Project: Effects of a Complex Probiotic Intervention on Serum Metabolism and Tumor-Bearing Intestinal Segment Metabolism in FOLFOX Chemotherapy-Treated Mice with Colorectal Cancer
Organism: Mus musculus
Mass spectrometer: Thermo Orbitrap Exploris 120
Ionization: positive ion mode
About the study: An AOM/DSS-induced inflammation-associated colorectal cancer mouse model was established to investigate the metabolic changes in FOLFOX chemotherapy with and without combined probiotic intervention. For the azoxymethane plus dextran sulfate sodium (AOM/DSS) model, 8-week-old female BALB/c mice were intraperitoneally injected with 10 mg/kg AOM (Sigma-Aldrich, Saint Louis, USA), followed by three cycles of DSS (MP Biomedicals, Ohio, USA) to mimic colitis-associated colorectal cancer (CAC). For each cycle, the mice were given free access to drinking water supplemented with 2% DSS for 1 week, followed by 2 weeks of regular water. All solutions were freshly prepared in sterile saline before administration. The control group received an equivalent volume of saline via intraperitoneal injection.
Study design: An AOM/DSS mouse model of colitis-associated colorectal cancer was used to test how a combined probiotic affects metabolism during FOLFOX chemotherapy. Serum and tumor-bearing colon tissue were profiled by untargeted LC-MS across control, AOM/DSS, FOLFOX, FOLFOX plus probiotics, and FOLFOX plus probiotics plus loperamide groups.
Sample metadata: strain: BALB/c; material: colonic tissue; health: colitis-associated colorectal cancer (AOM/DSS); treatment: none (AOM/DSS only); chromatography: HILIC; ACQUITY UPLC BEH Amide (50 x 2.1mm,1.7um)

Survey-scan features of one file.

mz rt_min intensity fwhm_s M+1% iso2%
135.092 2.13 2.2e5 11 - -
168.065 2.13 1.6e5 19 - -
298.176 2.13 1.5e5 8 - -
108.055 2.15 1.9e6 19 5 -
148.039 2.15 5.8e5 23 - -
362.207 2.15 5.5e5 4 - -
113.046 2.15 4.4e5 28 - -
379.296 2.15 4.2e5 3 - -
149.071 2.15 3.3e5 30 - -
97.040 2.15 3.2e5 16 - -
123.055 2.15 2.5e5 12 - -
131.081 2.15 2.0e5 15 - -
268.104 2.15 2.0e5 12 - -
146.027 2.15 1.5e5 4 - -
112.050 2.16 1.1e6 11 - -
87.055 2.16 4.0e5 19 - -
306.147 2.16 2.3e5 4 - -
356.243 2.16 1.6e5 5 - -
107.967 2.17 6.5e5 26 - -
123.941 2.17 4.6e5 26 - -
291.097 2.17 4.0e5 4 - -
139.915 2.17 3.5e5 24 - -
272.185 2.17 3.3e5 5 - -
456.332 2.17 3.1e5 4 - -
126.102 2.17 2.7e5 31 - -
208.918 2.17 1.7e5 16 - -
155.129 2.18 1.5e6 21 - -
163.050 2.18 1.5e6 30 - -
330.228 2.18 3.5e5 3 - -
202.097 2.19 7.1e5 3 - -
526.387 2.19 7.0e5 3 - -
185.071 2.19 5.2e5 3 - -
128.082 2.19 4.4e5 24 - -
345.144 2.19 3.0e5 3 - -
275.160 2.19 1.6e5 3 - -
738.448 2.19 1.5e5 10 83 -
282.049 2.21 2.6e6 3 6 8
524.371 2.21 1.8e6 3 30 -
237.123 2.21 1.3e6 3 15 -
355.136 2.21 9.1e5 3 13 -
120.080 2.21 6.4e5 3 - -
512.174 2.21 4.4e5 3 - -
190.144 2.21 3.7e5 4 - -
267.072 2.21 3.0e5 14 - -
231.134 2.21 2.8e5 10 - -
141.138 2.21 2.6e5 30 - -
329.182 2.21 2.4e5 11 - -
150.077 2.21 2.1e5 5 - -
283.045 2.21 2.0e5 2 - -
368.023 2.21 1.8e5 3 - -
213.123 2.21 1.6e5 12 - -
582.413 2.22 7.9e5 3 - -
318.202 2.22 4.6e5 5 17 -
315.109 2.22 2.3e5 15 - -
357.152 2.22 2.1e5 3 - -
305.098 2.22 1.7e5 3 - -
180.102 2.22 1.6e5 32 - -
498.356 2.24 1.9e6 3 28 -
556.397 2.24 1.1e6 3 - -
205.982 2.24 4.1e5 7 - -
144.065 2.24 3.9e5 6 - -
190.008 2.24 3.7e5 7 - -
221.956 2.24 1.6e5 5 - -
102.066 2.25 1.7e6 13 4 -
165.066 2.25 9.9e5 29 - -
258.170 2.25 7.7e5 5 - -
344.243 2.25 2.6e5 3 - -
248.103 2.25 2.3e5 3 - -
258.054 2.25 2.2e5 6 - -
484.340 2.25 2.1e5 4 - -
328.212 2.25 1.5e5 3 - -
122.081 2.26 8.5e5 30 - -
221.095 2.26 6.6e5 4 - -
482.325 2.26 3.4e5 4 - -
274.176 2.26 3.2e5 3 - -
428.301 2.26 2.6e5 3 - -
332.182 2.26 2.2e5 5 - -
140.118 2.27 6.6e5 30 8 -
187.047 2.27 4.5e5 24 - -
103.061 2.27 3.9e5 20 - -
415.303 2.27 2.0e5 4 - -
123.092 2.27 1.7e5 22 - -
87.092 2.29 3.7e5 12 - -
456.309 2.29 3.1e5 4 - -
396.176 2.29 2.6e5 4 - -
258.108 2.30 1.0e6 4 10 -
318.227 2.30 6.5e5 2 - -
112.062 2.30 4.8e5 24 - -
126.066 2.30 3.2e5 5 - -
203.021 2.30 1.8e5 26 - -
118.122 2.30 1.7e5 3 - -
251.106 2.31 1.4e6 3 10 -
130.097 2.31 1.3e6 4 - -
88.087 2.31 7.5e5 15 - -
336.203 2.31 6.6e5 4 - -
177.102 2.31 5.7e5 4 - -
204.087 2.31 4.4e5 6 - -
70.065 2.31 3.4e5 32 - -
222.097 2.31 2.1e5 7 - -
160.076 2.32 1.9e6 5 10 -
182.027 2.32 9.5e5 3 - -
574.314 2.32 2.2e5 3 - -
139.098 2.32 2.0e5 5 - -
206.027 2.32 1.5e5 14 - -
176.082 2.33 2.7e6 6 10 -
253.118 2.33 2.2e6 3 14 -
332.243 2.33 2.2e6 3 18 -
570.283 2.33 1.9e6 3 31 -
259.069 2.33 1.2e6 9 - -
328.223 2.33 1.0e6 6 16 -
260.053 2.33 5.9e5 7 - -
334.179 2.33 4.4e5 3 - -
592.266 2.33 3.0e5 3 - -
323.040 2.33 2.6e5 8 - -
572.297 2.33 2.6e5 4 - -
304.087 2.33 2.0e5 6 - -
307.063 2.33 1.9e5 10 - -
139.988 2.33 1.7e5 19 - -
75.055 2.33 1.6e5 27 - -
244.079 2.35 2.6e6 6 9 -
268.152 2.35 7.8e5 4 - -
546.282 2.35 7.0e5 3 27 -
288.070 2.35 4.9e5 21 - -
187.096 2.35 4.4e5 5 - -
85.028 2.35 3.5e5 4 - -
211.039 2.35 3.3e5 3 - -
284.126 2.35 3.2e5 3 - -
263.175 2.35 3.1e5 15 - -
85.030 2.35 2.9e5 3 - -
155.118 2.35 2.6e5 33 - -
225.207 2.35 2.2e5 35 - -
179.118 2.35 2.1e5 35 - -
185.092 2.35 2.0e5 4 - -
373.281 2.35 1.9e5 5 - -
200.082 2.35 1.9e5 5 - -
217.166 2.36 2.4e6 3 11 -
524.298 2.36 1.1e6 3 28 -
308.197 2.36 8.2e5 3 - -
401.287 2.36 6.6e5 3 - -
482.288 2.36 4.8e5 3 - -
621.304 2.36 4.5e5 3 - -
346.180 2.36 3.2e5 3 - -
402.285 2.36 2.9e5 3 - -
356.183 2.36 2.1e5 2 - -
203.085 2.36 2.0e5 3 - -
364.186 2.36 1.6e5 5 - -
248.103 2.36 1.5e5 8 - -
318.227 2.37 1.3e6 3 - -
238.093 2.37 8.5e5 3 - -
260.075 2.37 4.5e5 3 - -
326.146 2.37 4.1e5 3 - -
276.049 2.37 2.7e5 3 - -
387.297 2.37 2.4e5 3 - -
158.129 2.38 2.6e6 26 7 -
495.297 2.38 1.4e6 4 33 -
161.071 2.38 8.7e5 15 - -
330.228 2.38 4.2e5 3 - -
224.113 2.38 3.9e5 4 - -
151.086 2.38 3.5e5 15 - -
479.277 2.38 2.8e5 3 - -
246.096 2.38 2.6e5 3 - -
246.196 2.38 2.3e5 5 - -
522.282 2.38 2.0e5 3 - -
514.314 2.38 1.8e5 3 - -
99.092 2.39 7.4e5 19 - -
261.144 2.39 3.7e5 3 - -
175.086 2.39 3.5e5 6 - -
227.139 2.39 3.2e5 5 - -
160.097 2.39 3.1e5 3 - -
172.063 2.39 3.1e5 4 - -
114.091 2.39 3.1e5 9 - -
192.113 2.39 2.9e5 5 - -
288.191 2.39 2.6e5 3 - -
302.150 2.39 2.3e5 3 - -
191.094 2.39 2.0e5 5 - -
117.066 2.39 1.6e5 26 - -
130.097 2.40 1.2e6 8 5 -
256.140 2.40 1.0e6 9 10 -
266.139 2.40 3.9e5 3 - -
144.138 2.40 3.4e5 21 - -
112.087 2.40 2.5e5 9 - -
137.059 2.40 1.7e5 21 - -
548.296 2.41 9.7e5 3 24 -
302.218 2.41 7.7e5 6 - -
564.270 2.41 5.0e5 3 - -
274.165 2.41 3.0e5 2 - -
141.113 2.41 1.8e5 17 - -
387.272 2.41 1.7e5 3 - -
168.025 2.42 6.8e5 28 - -
224.089 2.42 4.1e5 7 - -
84.081 2.44 7.5e5 14 - -
144.982 2.44 1.6e5 24 - -
247.004 2.44 1.5e5 13 - -
132.102 2.45 1.1e6 5 - -
205.104 2.45 6.0e5 3 - -
432.395 2.45 5.7e5 3 30 -
223.094 2.45 4.4e5 7 - -
130.050 2.45 4.0e5 3 - -
225.085 2.45 3.4e5 3 - -
601.335 2.46 2.5e6 3 30 -
170.081 2.46 2.4e6 4 8 -
302.196 2.46 1.5e6 3 14 -
623.317 2.46 1.4e6 3 - -
90.091 2.46 8.4e5 5 - -
639.290 2.46 7.6e5 3 - -
152.070 2.46 7.2e5 21 - -
102.091 2.46 7.1e5 9 - -
359.265 2.46 6.8e5 3 - -
90.055 2.46 3.9e5 33 - -
156.149 2.46 3.6e5 32 - -
104.992 2.46 3.6e5 19 - -
434.411 2.46 3.3e5 3 - -
498.283 2.46 2.5e5 4 - -
118.122 2.46 2.5e5 5 - -
341.305 2.46 1.7e5 3 - -
104.070 2.46 1.6e5 30 - -
201.123 2.46 1.5e5 3 - -
244.154 2.47 2.2e6 4 11 -
114.066 2.47 1.7e6 32 - -
129.102 2.47 1.2e6 10 7 -
72.081 2.47 1.1e6 23 - -
270.058 2.47 5.5e5 3 - -
111.016 2.47 3.8e5 13 - -
103.123 2.47 3.7e5 5 - -
199.108 2.47 3.2e5 7 - -
298.097 2.47 3.2e5 14 - -
167.083 2.47 2.8e5 6 - -
185.128 2.47 2.8e5 9 - -
256.097 2.47 2.8e5 3 - -
314.181 2.47 2.7e5 3 - -
289.010 2.47 2.4e5 3 - -
156.113 2.47 1.9e5 25 - -
157.133 2.47 1.5e5 8 - -
410.410 2.48 1.7e6 3 26 -
146.165 2.48 1.6e6 9 8 -
248.077 2.48 9.7e5 4 16 -
175.119 2.48 9.4e5 7 - -
587.354 2.48 8.6e5 3 - -
188.176 2.48 8.4e5 33 10 -
103.054 2.48 7.9e5 3 - -
210.050 2.48 7.2e5 4 - -
369.112 2.48 6.3e5 3 - -
149.060 2.48 5.9e5 3 - -
134.032 2.48 5.3e5 5 - -
373.281 2.48 5.2e5 3 - -
220.108 2.48 5.1e5 8 - -
264.054 2.48 4.8e5 4 - -
371.124 2.48 4.7e5 3 - -
131.049 2.48 4.0e5 3 - -
286.036 2.48 3.7e5 3 - -
226.024 2.48 3.6e5 3 - -
332.181 2.48 3.5e5 3 - -
150.006 2.48 3.5e5 4 - -
170.129 2.48 3.1e5 12 - -
260.053 2.48 2.8e5 7 - -
289.103 2.48 2.8e5 5 - -
281.161 2.48 2.2e5 7 - -
206.045 2.48 2.2e5 5 - -
190.086 2.48 2.1e5 5 - -
345.213 2.48 2.1e5 7 - -
420.090 2.48 2.1e5 6 - -
211.108 2.48 2.0e5 8 - -
256.129 2.48 2.0e5 7 - -
159.113 2.48 1.8e5 18 - -
254.113 2.48 1.6e5 3 - -
274.212 2.49 1.9e6 5 15 -
607.322 2.49 7.0e5 3 - -
302.064 2.49 5.8e5 7 - -
567.190 2.49 5.6e5 3 - -
589.172 2.49 5.5e5 3 - -
153.054 2.49 2.9e5 4 - -
326.207 2.49 2.8e5 4 - -
391.058 2.49 2.8e5 3 - -
200.128 2.49 2.3e5 13 - -
153.041 2.49 1.9e5 3 - -
158.117 2.50 2.2e6 3 - -
314.207 2.50 1.3e6 4 - -
408.395 2.50 1.0e6 3 - -
215.139 2.50 9.7e5 5 - -
320.175 2.50 5.6e5 3 - -
228.027 2.50 4.1e5 6 - -
192.102 2.50 3.8e5 4 - -
254.136 2.51 2.3e6 3 19 -
581.306 2.51 1.6e6 3 - -
85.028 2.51 1.4e6 4 - -
71.049 2.51 5.5e5 3 - -
359.229 2.51 5.3e5 5 - -
398.204 2.51 4.5e5 4 - -
271.097 2.51 3.9e5 5 - -
286.089 2.51 3.7e5 7 - -
450.245 2.51 3.7e5 3 - -
71.050 2.51 3.3e5 3 - -
313.037 2.51 2.9e5 4 - -
195.063 2.51 2.9e5 3 - -
813.682 2.51 2.7e5 3 - -
360.192 2.51 2.5e5 4 - -
584.473 2.51 1.6e5 15 - -
167.055 2.51 1.6e5 8 - -
482.361 2.51 1.6e5 5 - -
188.070 2.53 2.8e6 3 10 -
89.115 2.53 2.8e6 4 4 -
173.081 2.53 2.2e6 3 12 -
223.108 2.53 2.2e6 3 14 -
198.974 2.53 2.0e6 3 - -
703.575 2.53 1.8e6 5 43 16
264.126 2.53 1.5e6 3 - -
332.101 2.53 1.3e6 3 - -
214.948 2.53 1.3e6 3 - -
205.097 2.53 1.2e6 3 - -
255.119 2.53 1.2e6 4 17 -
384.395 2.53 1.1e6 3 20 -
342.168 2.53 1.1e6 4 - -
304.044 2.53 1.0e6 7 - -
270.110 2.53 9.5e5 3 - -
316.127 2.53 9.2e5 3 - -
349.101 2.53 9.1e5 3 - -
734.569 2.53 7.4e5 5 46 -
352.977 2.53 7.3e5 3 - -
365.078 2.53 6.7e5 3 - -
337.139 2.53 6.7e5 3 17 -
275.010 2.53 6.6e5 3 - -
231.091 2.53 6.1e5 8 - -
345.187 2.53 4.9e5 3 - -
266.088 2.53 4.7e5 8 - -
230.922 2.53 4.6e5 3 - -
176.065 2.53 4.1e5 4 - -
444.317 2.53 4.0e5 3 - -
335.128 2.53 3.9e5 3 - -
230.070 2.53 3.4e5 4 - -
252.102 2.53 3.4e5 4 - -
326.193 2.53 3.3e5 3 - -
461.151 2.53 3.0e5 3 - -
350.171 2.53 2.9e5 3 - -
358.036 2.53 2.9e5 3 - -
236.124 2.53 2.6e5 8 - -
248.043 2.53 2.6e5 4 - -
308.074 2.53 2.5e5 3 - -
278.028 2.53 2.4e5 5 - -
760.584 2.53 2.4e5 5 - -
304.187 2.53 2.1e5 3 - -
271.969 2.53 2.0e5 20 - -
429.270 2.53 1.8e5 6 - -
758.569 2.53 1.7e5 4 - -
508.376 2.53 1.6e5 5 - -
782.569 2.53 1.6e5 6 - -
175.053 2.53 1.6e5 12 - -
205.061 2.54 2.5e6 9 11 -
290.196 2.54 1.6e6 3 - -
320.127 2.54 1.3e6 3 - -
207.080 2.54 1.1e6 3 - -
221.095 2.54 8.7e5 2 - -
382.379 2.54 8.3e5 3 - -
237.160 2.54 7.4e5 4 - -
430.265 2.54 6.4e5 2 - -
214.092 2.54 5.7e5 5 - -
225.123 2.54 5.6e5 7 - -
133.099 2.54 5.4e5 4 - -
173.128 2.54 4.7e5 4 - -
731.605 2.54 4.2e5 3 - -
258.054 2.54 4.0e5 7 - -
209.093 2.54 3.6e5 2 - -
227.102 2.54 3.4e5 8 - -
191.081 2.54 3.2e5 8 - -
182.081 2.54 3.0e5 3 - -
446.260 2.54 2.6e5 3 - -
300.191 2.54 2.5e5 9 - -
341.193 2.54 2.2e5 5 - -
242.113 2.54 1.9e5 6 - -
272.099 2.54 1.9e5 5 - -
385.244 2.54 1.5e5 5 - -
142.134 2.55 1.6e6 3 - -
74.071 2.55 8.6e5 12 - -
125.107 2.55 6.5e5 3 - -
85.076 2.55 5.0e5 12 - -
203.150 2.55 4.2e5 3 - -
373.255 2.55 3.0e5 5 - -
258.093 2.55 1.9e5 11 - -
255.995 2.55 1.8e5 20 - -
227.042 2.55 1.6e5 7 - -
431.261 2.56 8.0e5 2 - -
117.048 2.56 6.0e5 3 - -
432.394 2.56 4.4e5 2 - -
230.138 2.56 3.1e5 9 - -
144.102 2.57 2.3e6 2 - -
244.177 2.57 2.0e6 3 - -
349.233 2.57 1.4e6 4 - -
302.111 2.57 1.1e6 4 18 -
191.150 2.57 1.0e6 3 - -
318.085 2.57 7.5e5 4 - -
288.203 2.57 5.2e5 3 - -
324.092 2.57 2.2e5 3 - -
216.054 2.58 1.8e6 3 - -
200.077 2.58 1.7e6 3 - -
141.071 2.58 5.3e5 3 - -
130.086 2.58 3.1e5 5 - -
165.098 2.58 2.3e5 3 - -
230.242 2.59 1.6e6 3 - -
247.202 2.59 7.6e5 3 - -
222.183 2.59 4.5e5 3 - -
423.287 2.60 4.0e5 6 - -
